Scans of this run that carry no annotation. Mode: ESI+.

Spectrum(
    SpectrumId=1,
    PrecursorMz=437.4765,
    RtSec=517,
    MZ=[303.139,377.193,378.087,418.305,419.248,420.115,420.317,421.276,427.726,428.271],
    intensity=[65,13,15,19,100,23,14,50,14,14]
)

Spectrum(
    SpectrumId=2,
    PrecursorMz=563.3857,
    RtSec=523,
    MZ=[417.118,435.118,491.132,492.126,519.190,520.215,521.116,544.114,546.025,547.181],
    intensity=[5,4,29,7,100,30,5,5,5,4]
)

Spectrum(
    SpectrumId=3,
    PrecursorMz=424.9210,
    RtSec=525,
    MZ=[342.204,378.255,387.342,389.207,395.257,396.226,405.237,406.235,407.242,408.237],
    intensity=[15,15,19,16,23,34,67,85,100,53]
)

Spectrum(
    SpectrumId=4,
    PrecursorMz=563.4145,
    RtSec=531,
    MZ=[400.179,465.136,491.105,519.164,520.204,521.136,544.274,545.228,546.218,547.114],
    intensity=[15,15,45,100,42,15,24,20,23,18]
)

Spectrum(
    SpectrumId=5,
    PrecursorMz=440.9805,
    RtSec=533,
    MZ=[161.157,257.076,259.043,377.277,396.241,405.189,421.246,422.271,423.266,424.227],
    intensity=[21,12,10,25,7,14,24,10,100,17]
)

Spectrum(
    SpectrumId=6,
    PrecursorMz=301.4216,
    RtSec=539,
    MZ=[214.071,227.100,228.143,240.064,255.153,256.160,257.188,258.091,283.147,284.130],
    intensity=[9,70,38,22,28,9,13,34,100,22]
)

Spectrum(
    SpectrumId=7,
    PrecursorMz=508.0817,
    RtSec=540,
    MZ=[177.103,295.104,313.125,331.119,332.106,462.119,463.134,472.171,490.145,491.183],
    intensity=[6,9,15,100,19,26,11,12,39,12]
)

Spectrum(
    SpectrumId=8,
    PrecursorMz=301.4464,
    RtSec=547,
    MZ=[187.892,227.062,228.107,240.158,257.248,265.268,276.834,282.277,283.144,284.097],
    intensity=[15,17,21,44,12,13,15,45,100,29]
)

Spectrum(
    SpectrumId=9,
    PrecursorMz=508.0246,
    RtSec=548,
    MZ=[295.084,313.177,331.101,332.162,462.179,463.138,488.272,489.197,490.145,491.165],
    intensity=[12,11,100,17,27,16,46,23,44,21]
)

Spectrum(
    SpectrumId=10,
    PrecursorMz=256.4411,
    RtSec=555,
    MZ=[158.178,168.053,185.054,199.239,213.082,220.169,229.147,233.831,237.255,254.927],
    intensity=[8,10,7,10,11,12,9,9,100,10]
)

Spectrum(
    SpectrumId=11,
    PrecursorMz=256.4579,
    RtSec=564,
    MZ=[137.145,185.178,199.075,201.175,210.176,219.132,220.209,220.928,226.947,237.124],
    intensity=[25,47,29,21,19,100,17,32,18,79]
)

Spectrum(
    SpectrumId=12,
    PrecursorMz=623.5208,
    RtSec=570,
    MZ=[369.123,423.168,424.178,477.206,478.203,495.218,551.119,552.129,569.167,570.199],
    intensity=[29,100,19,54,21,56,54,18,70,23]
)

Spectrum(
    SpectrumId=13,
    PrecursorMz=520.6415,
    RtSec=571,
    MZ=[184.088,185.074,233.991,243.053,403.241,442.428,502.292,503.263,504.275,512.264],
    intensity=[100,5,2,2,2,2,76,22,5,3]
)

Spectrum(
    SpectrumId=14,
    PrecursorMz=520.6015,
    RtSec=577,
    MZ=[184.062,463.053,502.289,503.266,504.215,513.272],
    intensity=[20,1,100,30,3,1]
)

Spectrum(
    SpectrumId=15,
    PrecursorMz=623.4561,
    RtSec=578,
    MZ=[299.145,349.154,419.152,423.236,469.126,477.235,551.168,604.225,605.313,621.345],
    intensity=[6,42,22,9,16,8,6,10,7,100]
)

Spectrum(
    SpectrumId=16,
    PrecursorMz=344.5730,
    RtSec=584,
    MZ=[102.129,118.097,120.141,121.073,217.147,268.184,282.315,298.285,300.326,301.272],
    intensity=[62,4,98,8,5,3,3,9,100,13]
)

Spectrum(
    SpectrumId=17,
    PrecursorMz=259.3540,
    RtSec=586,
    MZ=[175.178,189.073,202.017,204.084,213.122,216.905,230.273,235.883,240.185,241.191],
    intensity=[10,11,10,10,15,9,100,18,40,25]
)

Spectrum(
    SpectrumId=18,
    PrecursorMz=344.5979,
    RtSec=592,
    MZ=[102.109,103.136,120.141,163.114,244.981,261.022,300.291,301.224,326.177,327.098],
    intensity=[62,13,100,17,95,11,74,16,25,18]
)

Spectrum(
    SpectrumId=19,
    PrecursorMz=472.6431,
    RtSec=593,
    MZ=[198.186,216.132,217.138,282.332,300.246,436.401,453.381,454.356,455.337,457.185],
    intensity=[22,100,16,8,7,6,11,63,21,19]
)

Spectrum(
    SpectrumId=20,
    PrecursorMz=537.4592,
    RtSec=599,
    MZ=[199.042,213.072,227.043,271.093,287.096,303.110,331.102,425.145,426.138,465.232],
    intensity=[15,12,12,14,73,20,29,100,21,19]
)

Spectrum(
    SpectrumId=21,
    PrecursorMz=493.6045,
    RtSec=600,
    MZ=[155.118,171.039,199.132,243.092,259.146,287.104,381.141,382.125,421.127,476.077],
    intensity=[8,10,7,22,7,11,100,11,11,8]
)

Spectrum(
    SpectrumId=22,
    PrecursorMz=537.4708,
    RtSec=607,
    MZ=[199.052,236.043,271.132,287.170,381.340,425.158,465.205,479.209,519.201,520.300],
    intensity=[24,29,36,40,22,100,30,23,41,23]
)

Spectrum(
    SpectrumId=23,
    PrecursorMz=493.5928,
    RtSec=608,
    MZ=[243.068,287.129,381.140,382.161,421.264,447.245,474.249,475.158,476.302,477.262],
    intensity=[35,17,100,17,19,32,17,41,29,62]
)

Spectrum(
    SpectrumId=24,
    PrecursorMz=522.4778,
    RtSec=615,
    MZ=[184.075,185.068,473.257,500.064,504.306,505.281,506.304],
    intensity=[21,2,1,1,100,29,5]
)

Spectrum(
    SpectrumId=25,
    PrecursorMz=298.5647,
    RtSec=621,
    MZ=[109.113,125.147,140.084,180.065,257.084,263.022,270.247,279.259,279.905,280.131],
    intensity=[18,21,23,90,22,18,86,30,53,100]
)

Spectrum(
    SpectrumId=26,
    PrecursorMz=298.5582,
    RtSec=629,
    MZ=[123.053,187.209,211.085,228.272,233.084,261.272,279.223,279.934,280.122,282.147],
    intensity=[19,18,18,28,13,22,100,29,61,46]
)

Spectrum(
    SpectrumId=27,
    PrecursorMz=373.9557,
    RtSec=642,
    MZ=[144.113,170.105,175.204,177.184,184.147,200.089,346.194,347.232,356.208,357.198],
    intensity=[3,8,17,7,5,7,35,8,100,30]
)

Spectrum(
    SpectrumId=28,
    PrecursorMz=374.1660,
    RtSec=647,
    MZ=[170.080,175.179,177.182,200.095,249.135,251.168,346.186,347.268,356.228,357.199],
    intensity=[6,14,6,9,15,14,31,6,100,21]
)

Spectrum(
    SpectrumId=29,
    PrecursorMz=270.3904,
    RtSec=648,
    MZ=[100.115,158.162,159.182,159.959,200.129,205.178,214.152,215.181,251.139,252.186],
    intensity=[2,100,5,2,3,3,13,4,3,2]
)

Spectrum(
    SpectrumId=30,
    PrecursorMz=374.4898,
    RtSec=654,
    MZ=[170.107,175.209,177.120,184.117,200.070,251.142,346.198,347.161,356.191,357.175],
    intensity=[5,12,5,4,8,5,39,4,100,18]
)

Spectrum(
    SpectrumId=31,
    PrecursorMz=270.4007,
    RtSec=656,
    MZ=[124.909,136.084,141.046,158.156,159.103,176.950,214.198,215.098,227.151,251.173],
    intensity=[15,6,6,100,6,9,28,9,11,25]
)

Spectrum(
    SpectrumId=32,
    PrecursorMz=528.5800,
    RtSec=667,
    MZ=[255.112,272.273,273.134,473.277,495.558,509.308,510.352,510.983,511.339,512.365],
    intensity=[3,3,15,3,2,2,100,3,47,11]
)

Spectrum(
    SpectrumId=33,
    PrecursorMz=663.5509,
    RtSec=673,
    MZ=[499.368,543.336,544.328,545.312,551.241,559.305,583.329,584.345,607.224,645.231],
    intensity=[2,100,39,5,2,2,5,2,2,2]
)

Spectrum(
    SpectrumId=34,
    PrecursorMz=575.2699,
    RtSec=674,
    MZ=[236.048,393.280,411.321,455.315,456.276,495.385,555.234,556.269,558.275,559.270],
    intensity=[40,38,27,100,43,28,23,34,27,31]
)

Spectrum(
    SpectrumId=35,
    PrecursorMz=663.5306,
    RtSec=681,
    MZ=[481.229,482.147,543.374,544.308,545.341,551.243,607.308,608.364,645.294,647.326],
    intensity=[54,14,100,39,12,15,24,23,10,11]
)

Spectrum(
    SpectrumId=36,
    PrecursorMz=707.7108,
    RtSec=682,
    MZ=[525.226,587.398,588.353,589.321,596.354,633.311,667.523,688.324,689.053,699.478],
    intensity=[33,100,47,14,9,12,9,19,9,9]
)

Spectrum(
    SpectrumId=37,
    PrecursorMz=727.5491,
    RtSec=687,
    MZ=[285.154,447.169,448.153,449.187,707.447,708.204,709.306,710.261,711.252],
    intensity=[2,14,4,1,3,1,100,47,12]
)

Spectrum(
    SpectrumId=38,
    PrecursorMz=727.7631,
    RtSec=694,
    MZ=[285.118,447.200,448.136,709.315,710.246,711.265],
    intensity=[1,15,2,100,41,13]
)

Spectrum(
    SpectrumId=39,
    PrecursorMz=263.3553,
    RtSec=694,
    MZ=[123.072,124.109,149.068,151.055,161.077,163.084,175.046,189.045,235.135,245.133],
    intensity=[100,7,23,7,16,23,20,5,31,24]
)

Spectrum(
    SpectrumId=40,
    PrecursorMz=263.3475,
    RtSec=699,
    MZ=[123.072,124.062,149.109,151.028,161.046,163.093,175.077,189.134,235.141,245.118],
    intensity=[100,6,22,9,20,19,19,6,24,26]
)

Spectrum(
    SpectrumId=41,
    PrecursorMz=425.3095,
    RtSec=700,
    MZ=[263.167,264.198,281.140,305.174,329.176,359.128,360.174,371.132,389.173,407.188],
    intensity=[100,18,77,45,45,95,18,30,28,57]
)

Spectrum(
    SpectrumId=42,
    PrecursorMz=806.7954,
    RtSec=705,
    MZ=[266.128,384.155,385.177,386.180,402.143,545.191,546.222,645.256,646.218,647.260],
    intensity=[5,45,14,4,6,22,16,100,45,13]
)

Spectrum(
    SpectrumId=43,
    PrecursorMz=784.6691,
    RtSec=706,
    MZ=[244.067,245.134,262.113,263.073,362.128,495.168,523.203,524.119,541.197,756.256],
    intensity=[78,10,100,16,20,10,31,8,30,9]
)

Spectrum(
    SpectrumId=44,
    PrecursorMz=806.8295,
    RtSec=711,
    MZ=[266.116,384.165,385.189,545.223,546.195,547.214,645.244,646.260,647.221,760.935],
    intensity=[7,44,15,27,17,6,100,54,13,10]
)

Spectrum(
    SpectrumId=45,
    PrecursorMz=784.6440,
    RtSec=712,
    MZ=[244.079,262.088,523.281,763.371,765.300,767.420,779.451,780.395,781.451,782.495],
    intensity=[89,100,49,25,36,44,73,26,83,57]
)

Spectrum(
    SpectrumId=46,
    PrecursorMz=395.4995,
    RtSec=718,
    MZ=[251.198,269.200,293.244,294.258,307.203,311.214,312.226,325.205,377.289,378.268],
    intensity=[36,40,37,13,19,100,23,16,98,24]
)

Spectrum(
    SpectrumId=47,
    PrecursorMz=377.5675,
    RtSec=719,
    MZ=[157.157,159.142,171.124,172.164,185.152,197.133,211.167,251.173,253.206,293.186],
    intensity=[49,79,100,15,23,34,18,41,38,34]
)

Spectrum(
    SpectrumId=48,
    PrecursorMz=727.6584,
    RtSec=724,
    MZ=[285.092,447.176,448.178,709.308,710.260,711.292],
    intensity=[3,13,5,100,50,13]
)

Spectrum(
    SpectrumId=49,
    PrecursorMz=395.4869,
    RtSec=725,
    MZ=[228.247,241.096,251.104,269.214,293.243,294.243,307.232,311.190,377.285,378.331],
    intensity=[22,14,24,32,40,13,27,86,100,20]
)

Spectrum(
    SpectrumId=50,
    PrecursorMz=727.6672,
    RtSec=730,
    MZ=[285.102,286.119,446.882,447.190,448.216,707.493,708.473,709.284,710.277,711.239],
    intensity=[2,1,1,12,3,1,3,100,44,12]
)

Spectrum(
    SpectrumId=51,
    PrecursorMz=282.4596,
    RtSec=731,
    MZ=[123.158,135.153,149.124,163.178,177.170,198.229,247.214,248.252,265.194,266.224],
    intensity=[7,13,8,11,7,11,100,17,85,10]
)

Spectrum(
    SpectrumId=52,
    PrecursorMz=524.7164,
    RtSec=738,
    MZ=[313.305,314.316,331.247,357.673,359.204,359.714,360.209,360.698,361.173,479.281],
    intensity=[100,17,8,10,93,37,42,14,7,8]
)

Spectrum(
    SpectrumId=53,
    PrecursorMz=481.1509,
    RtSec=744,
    MZ=[283.133,334.142,355.187,433.172,435.308,436.286,440.104,461.220,463.219,464.244],
    intensity=[29,12,78,12,100,26,13,17,14,13]
)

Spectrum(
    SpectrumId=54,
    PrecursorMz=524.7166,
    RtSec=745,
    MZ=[237.089,283.111,327.172,391.306,479.306,480.269,483.107,506.299,507.315,508.461],
    intensity=[9,16,21,15,100,22,17,14,10,11]
)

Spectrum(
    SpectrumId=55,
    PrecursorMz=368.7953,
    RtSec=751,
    MZ=[185.070,286.125,308.303,323.123,324.331,327.960,334.334,344.928,351.130,352.283],
    intensity=[50,27,43,52,100,54,33,36,32,38]
)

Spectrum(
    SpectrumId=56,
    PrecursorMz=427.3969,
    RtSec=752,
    MZ=[257.180,267.179,285.169,303.190,313.233,339.232,381.287,391.263,409.267,410.277],
    intensity=[22,33,64,21,34,30,33,37,100,25]
)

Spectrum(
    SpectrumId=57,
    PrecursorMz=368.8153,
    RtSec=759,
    MZ=[201.110,241.028,311.291,312.193,324.327,325.301,326.135,327.137,349.373,350.313],
    intensity=[40,42,61,33,100,38,53,54,37,51]
)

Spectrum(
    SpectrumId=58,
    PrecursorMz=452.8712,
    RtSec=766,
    MZ=[170.165,239.152,312.343,313.373,407.322,413.138,417.254,433.168,434.376,435.322],
    intensity=[4,6,100,29,4,4,4,3,5,15]
)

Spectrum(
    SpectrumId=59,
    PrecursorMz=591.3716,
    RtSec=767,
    MZ=[236.096,411.328,412.360,429.306,553.381,554.358,555.336,573.279,574.346,589.387],
    intensity=[20,98,36,24,52,51,24,27,29,100]
)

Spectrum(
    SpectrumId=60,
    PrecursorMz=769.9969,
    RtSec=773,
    MZ=[279.124,281.079,295.086,297.102,309.145,311.147,325.120,327.054,411.154,413.173],
    intensity=[29,11,28,12,100,36,55,12,19,24]
)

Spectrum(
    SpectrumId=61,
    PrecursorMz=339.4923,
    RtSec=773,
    MZ=[171.179,177.224,181.130,185.195,227.133,241.191,255.229,303.298,321.286,322.236],
    intensity=[6,6,6,6,6,6,7,30,100,18]
)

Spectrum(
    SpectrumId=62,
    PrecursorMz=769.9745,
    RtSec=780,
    MZ=[309.287,489.340,513.329,515.350,597.469,735.286,749.325,750.422,751.278,767.450],
    intensity=[51,58,60,72,48,30,34,57,59,100]
)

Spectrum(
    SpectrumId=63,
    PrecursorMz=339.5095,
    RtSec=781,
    MZ=[141.022,163.190,171.146,221.147,223.121,269.166,279.899,303.301,321.277,322.229],
    intensity=[18,35,24,18,22,26,18,53,100,24]
)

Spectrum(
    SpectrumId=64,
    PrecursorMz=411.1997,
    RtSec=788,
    MZ=[133.115,147.120,163.159,202.767,203.140,204.133,208.077,248.100,391.242,393.292],
    intensity=[8,11,19,9,100,18,12,14,7,31]
)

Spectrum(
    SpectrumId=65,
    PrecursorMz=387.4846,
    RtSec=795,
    MZ=[124.084,183.038,185.121,186.075,240.971,242.989,254.102,319.256,324.298,368.255],
    intensity=[7,7,100,11,38,6,34,8,10,6]
)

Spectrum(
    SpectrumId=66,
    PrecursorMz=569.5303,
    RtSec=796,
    MZ=[189.119,257.249,301.173,371.217,383.219,387.199,387.718,388.226,495.352,551.328],
    intensity=[41,43,52,44,80,76,44,83,73,100]
)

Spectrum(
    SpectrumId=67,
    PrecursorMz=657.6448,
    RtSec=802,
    MZ=[300.241,339.261,381.302,399.294,603.514,621.537,622.500,639.529,640.497,641.527],
    intensity=[10,9,27,7,10,29,13,100,33,9]
)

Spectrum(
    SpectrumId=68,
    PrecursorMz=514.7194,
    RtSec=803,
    MZ=[240.290,422.461,424.465,468.069,477.286,484.210,495.377,496.180,498.289,505.533],
    intensity=[22,100,4,3,4,3,3,3,3,2]
)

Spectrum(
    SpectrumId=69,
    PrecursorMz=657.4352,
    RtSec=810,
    MZ=[265.130,357.102,415.238,478.294,621.593,638.461,639.393,640.413,641.318,655.361],
    intensity=[5,6,12,6,7,6,100,33,8,6]
)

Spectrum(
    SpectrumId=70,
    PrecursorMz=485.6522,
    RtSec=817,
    MZ=[240.053,255.006,255.191,439.275,465.335,466.425,480.537,481.268,481.574,483.337],
    intensity=[9,21,23,11,15,25,31,12,17,100]
)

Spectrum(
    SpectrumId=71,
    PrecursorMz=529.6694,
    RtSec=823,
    MZ=[270.230,271.279,349.223,411.279,448.238,449.172,483.197,485.219,511.187,513.328],
    intensity=[56,89,30,29,41,45,100,75,56,50]
)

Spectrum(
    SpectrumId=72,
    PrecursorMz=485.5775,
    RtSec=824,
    MZ=[255.168,309.273,415.204,423.289,457.147,461.309,466.264,467.311,468.286,469.277],
    intensity=[38,23,22,24,24,29,30,100,75,35]
)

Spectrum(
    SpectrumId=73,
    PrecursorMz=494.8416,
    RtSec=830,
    MZ=[242.243,268.261,270.335,298.323,299.345,383.344,431.410,461.200,477.299,478.206],
    intensity=[7,5,100,15,3,2,3,3,7,4]
)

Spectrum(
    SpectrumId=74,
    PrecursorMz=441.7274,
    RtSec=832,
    MZ=[199.112,234.160,323.121,337.173,338.189,339.180,353.161,421.303,422.303,423.310],
    intensity=[19,17,32,92,22,26,88,17,100,65]
)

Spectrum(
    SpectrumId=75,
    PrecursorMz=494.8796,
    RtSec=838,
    MZ=[255.170,283.151,298.328,439.207,449.365,476.331,477.323,478.302,479.330,493.243],
    intensity=[73,100,72,42,44,45,69,53,56,82]
)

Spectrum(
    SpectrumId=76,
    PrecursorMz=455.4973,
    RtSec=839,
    MZ=[275.337,313.321,410.189,411.366,421.253,425.014,436.231,437.292,440.088,453.494],
    intensity=[28,53,35,34,100,28,51,78,71,98]
)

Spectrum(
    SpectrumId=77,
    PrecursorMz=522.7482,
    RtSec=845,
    MZ=[270.319,271.324,298.338,299.358,481.876,485.224,505.238,517.263,518.398,520.254],
    intensity=[83,17,100,22,1,1,2,1,1,1]
)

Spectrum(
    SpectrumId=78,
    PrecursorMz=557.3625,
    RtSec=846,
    MZ=[221.092,371.225,372.239,431.246,443.196,501.372,521.342,523.242,539.335,555.363],
    intensity=[17,45,36,28,17,28,38,17,25,100]
)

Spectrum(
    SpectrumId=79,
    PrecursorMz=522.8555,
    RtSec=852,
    MZ=[209.078,255.181,268.333,270.306,283.199,296.360,298.357,299.347,385.335,477.107],
    intensity=[3,3,8,80,4,7,100,16,3,4]
)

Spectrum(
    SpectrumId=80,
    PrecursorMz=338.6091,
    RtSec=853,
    MZ=[135.145,149.185,163.138,177.157,191.159,282.230,303.304,304.328,321.321,322.317],
    intensity=[9,13,9,7,7,6,90,28,100,27]
)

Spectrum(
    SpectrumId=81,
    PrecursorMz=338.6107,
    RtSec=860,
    MZ=[121.026,135.174,149.158,163.088,177.128,251.114,303.301,304.260,321.310,322.246],
    intensity=[7,9,7,9,10,8,100,9,94,11]
)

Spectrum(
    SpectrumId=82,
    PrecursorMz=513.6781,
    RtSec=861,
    MZ=[256.258,283.296,327.189,369.166,427.247,458.103,477.270,479.338,495.352,496.221],
    intensity=[30,26,55,29,28,22,38,100,44,23]
)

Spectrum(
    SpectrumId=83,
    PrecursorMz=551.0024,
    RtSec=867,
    MZ=[237.090,296.320,297.092,298.368,299.368,377.166,379.178,491.256,511.351,534.263],
    intensity=[1,5,1,100,24,2,2,2,2,1]
)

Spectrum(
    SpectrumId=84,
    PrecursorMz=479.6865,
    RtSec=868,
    MZ=[197.082,198.057,239.109,283.065,337.145,390.239,435.159,458.197,461.343,463.305],
    intensity=[100,16,17,9,11,8,14,16,16,25]
)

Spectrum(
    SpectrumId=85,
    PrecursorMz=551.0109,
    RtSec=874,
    MZ=[296.366,298.335,300.327,488.304,491.365,503.305,505.366,507.379,535.346,549.368],
    intensity=[4,100,2,2,4,2,5,3,19,3]
)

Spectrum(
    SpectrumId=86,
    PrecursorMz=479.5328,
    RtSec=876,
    MZ=[197.091,239.114,241.248,265.208,393.172,432.373,433.173,435.302,461.085,461.372],
    intensity=[89,100,19,20,19,22,18,91,26,34]
)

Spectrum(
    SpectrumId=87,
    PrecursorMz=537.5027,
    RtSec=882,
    MZ=[197.123,213.158,255.121,256.122,339.179,479.311,490.032,491.308,492.371,503.342],
    intensity=[12,5,100,9,2,6,2,22,7,3]
)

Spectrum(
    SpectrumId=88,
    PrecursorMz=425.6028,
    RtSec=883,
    MZ=[184.155,312.022,365.115,369.154,380.147,384.996,396.209,407.267,408.162,410.167],
    intensity=[44,59,44,47,46,54,45,100,80,56]
)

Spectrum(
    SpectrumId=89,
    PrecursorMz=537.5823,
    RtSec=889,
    MZ=[197.129,213.058,255.138,256.161,393.105,491.397,492.382,497.230,503.436,519.421],
    intensity=[13,8,100,13,2,5,3,15,2,2]
)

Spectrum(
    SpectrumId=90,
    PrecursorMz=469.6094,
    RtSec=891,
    MZ=[283.118,339.122,409.300,413.293,423.283,450.345,451.204,452.348,453.141,467.416],
    intensity=[55,24,17,17,16,18,100,28,21,63]
)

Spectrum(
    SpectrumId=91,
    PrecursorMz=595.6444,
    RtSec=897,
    MZ=[213.081,255.129,256.163,271.119,273.160,313.160,314.157,315.229,537.307,593.443],
    intensity=[3,27,4,15,2,100,12,4,3,3]
)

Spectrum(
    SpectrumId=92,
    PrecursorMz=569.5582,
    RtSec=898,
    MZ=[255.118,256.112,271.123,272.148,312.382,313.192,314.174,371.176,535.287,551.279],
    intensity=[32,3,23,3,5,100,15,4,4,3]
)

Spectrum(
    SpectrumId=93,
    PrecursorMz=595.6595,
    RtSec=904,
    MZ=[255.148,256.122,271.120,311.085,313.169,314.180,315.105,506.348,585.085,593.347],
    intensity=[26,4,18,2,100,17,2,2,2,3]
)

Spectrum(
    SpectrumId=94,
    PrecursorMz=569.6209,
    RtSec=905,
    MZ=[255.130,271.194,312.349,313.184,327.160,371.146,535.376,551.307,552.342,553.280],
    intensity=[22,12,21,100,11,35,20,12,12,15]
)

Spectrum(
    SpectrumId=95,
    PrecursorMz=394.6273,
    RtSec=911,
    MZ=[133.138,134.132,135.115,252.162,282.248,283.212,308.255,322.228,323.230,324.239],
    intensity=[2,100,12,4,8,3,3,30,55,9]
)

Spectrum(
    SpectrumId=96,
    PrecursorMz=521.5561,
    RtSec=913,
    MZ=[239.115,270.304,367.193,405.198,461.327,462.349,463.238,477.321,503.327,504.404],
    intensity=[66,52,21,15,100,28,18,26,19,19]
)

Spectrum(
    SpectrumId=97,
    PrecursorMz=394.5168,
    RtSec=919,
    MZ=[134.118,211.136,251.195,267.176,268.142,269.144,309.193,323.208,335.234,375.265],
    intensity=[30,10,11,24,100,35,7,19,14,11]
)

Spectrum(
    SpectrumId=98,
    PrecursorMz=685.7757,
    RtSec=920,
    MZ=[406.241,426.023,559.116,619.335,640.321,650.086,666.403,668.334,681.803,683.450],
    intensity=[17,33,19,27,58,28,26,19,18,100]
)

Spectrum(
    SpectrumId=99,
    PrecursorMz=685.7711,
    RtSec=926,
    MZ=[371.187,389.178,459.226,512.460,517.148,611.230,640.261,641.993,660.397,683.496],
    intensity=[51,29,37,45,31,36,100,28,33,57]
)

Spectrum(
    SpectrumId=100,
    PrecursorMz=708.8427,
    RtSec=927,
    MZ=[551.313,551.991,607.303,608.305,609.253,662.736,663.367,664.349,665.362,665.725],
    intensity=[2,1,26,11,2,2,100,48,7,1]
)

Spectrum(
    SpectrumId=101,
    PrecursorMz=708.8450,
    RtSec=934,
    MZ=[429.286,431.233,551.257,607.359,608.321,609.386,641.362,663.386,664.349,665.389],
    intensity=[2,1,2,18,8,2,1,100,46,6]
)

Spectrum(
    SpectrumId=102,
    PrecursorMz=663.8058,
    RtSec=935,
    MZ=[495.218,496.264,549.328,550.429,551.265,552.281,553.279,607.311,608.258,609.306],
    intensity=[14,9,2,2,59,29,5,100,32,6]
)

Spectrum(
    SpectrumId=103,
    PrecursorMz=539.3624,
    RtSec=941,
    MZ=[197.062,213.124,255.123,256.203,283.239,311.343,327.152,492.384,523.250,537.375],
    intensity=[12,9,100,24,6,8,28,7,10,25]
)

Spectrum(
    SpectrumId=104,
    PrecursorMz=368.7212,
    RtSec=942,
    MZ=[128.109,256.257,267.092,268.098,312.273,313.320,324.353,325.339,349.286,351.149],
    intensity=[6,16,5,16,39,13,100,16,9,6]
)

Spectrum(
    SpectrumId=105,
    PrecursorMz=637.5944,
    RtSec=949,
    MZ=[295.160,297.155,355.187,356.199,519.343,520.370,577.415,578.375,579.349,635.444],
    intensity=[10,10,54,16,15,6,100,34,14,22]
)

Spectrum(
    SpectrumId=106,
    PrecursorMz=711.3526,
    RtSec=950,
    MZ=[329.172,371.246,387.209,429.262,430.255,530.469,608.317,664.354,665.334,709.487],
    intensity=[8,27,16,100,20,10,14,72,19,15]
)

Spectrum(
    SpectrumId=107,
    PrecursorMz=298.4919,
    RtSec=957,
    MZ=[198.959,226.185,241.084,252.958,254.968,268.326,270.115,279.080,279.843,280.177],
    intensity=[26,13,24,19,13,18,15,36,37,100]
)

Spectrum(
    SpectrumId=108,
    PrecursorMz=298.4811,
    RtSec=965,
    MZ=[117.084,179.963,186.866,199.984,239.053,254.898,256.022,279.142,279.983,281.051],
    intensity=[19,29,18,24,18,20,39,30,100,18]
)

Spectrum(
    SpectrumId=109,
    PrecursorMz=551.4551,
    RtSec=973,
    MZ=[295.203,298.355,299.374,465.230,466.233,492.463,505.314,509.328,532.338,535.307],
    intensity=[24,100,24,13,11,11,11,29,10,35]
)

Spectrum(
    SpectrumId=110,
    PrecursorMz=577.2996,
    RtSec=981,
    MZ=[203.094,237.107,295.152,296.199,393.205,535.353,536.334,559.271,560.344,575.310],
    intensity=[5,3,14,3,3,29,6,11,5,100]
)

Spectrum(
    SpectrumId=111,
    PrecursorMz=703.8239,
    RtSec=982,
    MZ=[263.073,419.161,420.156,525.351,569.305,570.314,571.314,698.432,699.428,701.377],
    intensity=[24,74,13,9,100,43,9,15,13,10]
)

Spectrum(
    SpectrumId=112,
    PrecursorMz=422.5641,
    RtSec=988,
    MZ=[134.134,148.115,195.091,296.196,322.253,336.249,337.286,338.334,350.285,377.245],
    intensity=[51,14,12,14,12,100,51,8,10,14]
)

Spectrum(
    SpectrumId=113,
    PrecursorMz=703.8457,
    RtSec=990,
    MZ=[350.133,419.154,503.192,557.339,569.283,570.355,577.293,672.447,684.465,702.227],
    intensity=[38,88,63,34,100,32,32,46,32,48]
)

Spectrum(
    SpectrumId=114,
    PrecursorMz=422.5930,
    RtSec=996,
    MZ=[134.134,148.164,296.270,322.288,336.290,337.261,338.243,350.248,351.282,377.145],
    intensity=[25,11,5,9,100,42,9,12,9,5]
)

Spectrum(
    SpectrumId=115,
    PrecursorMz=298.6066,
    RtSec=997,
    MZ=[158.974,180.012,198.943,209.178,252.143,252.871,253.093,268.209,280.003,281.196],
    intensity=[22,15,26,19,25,29,25,15,100,30]
)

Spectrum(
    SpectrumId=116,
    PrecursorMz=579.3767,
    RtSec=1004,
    MZ=[265.221,297.228,461.331,469.123,535.295,560.295,561.290,562.344,575.344,577.385],
    intensity=[5,13,4,4,7,7,10,6,10,100]
)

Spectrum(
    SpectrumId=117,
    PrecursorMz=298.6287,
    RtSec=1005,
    MZ=[102.116,123.040,180.036,235.116,238.211,252.799,253.150,279.885,280.175,281.053],
    intensity=[35,60,29,27,34,54,39,100,61,34]
)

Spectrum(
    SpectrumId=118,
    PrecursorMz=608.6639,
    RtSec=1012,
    MZ=[354.992,395.257,439.242,463.331,495.185,496.131,519.402,547.438,551.252,606.493],
    intensity=[100,21,20,75,27,20,51,94,29,48]
)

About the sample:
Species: Fungi
Acquired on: amaZon X
Preparation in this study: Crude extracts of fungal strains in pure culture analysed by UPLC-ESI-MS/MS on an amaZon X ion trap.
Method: UPLC-ESI-MS/MS, amaZon X
Material: crude extract of pure fungal culture
Setting: root endosphere isolate
Project: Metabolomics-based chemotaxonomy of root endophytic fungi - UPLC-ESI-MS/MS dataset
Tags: Endophytes, Fungi
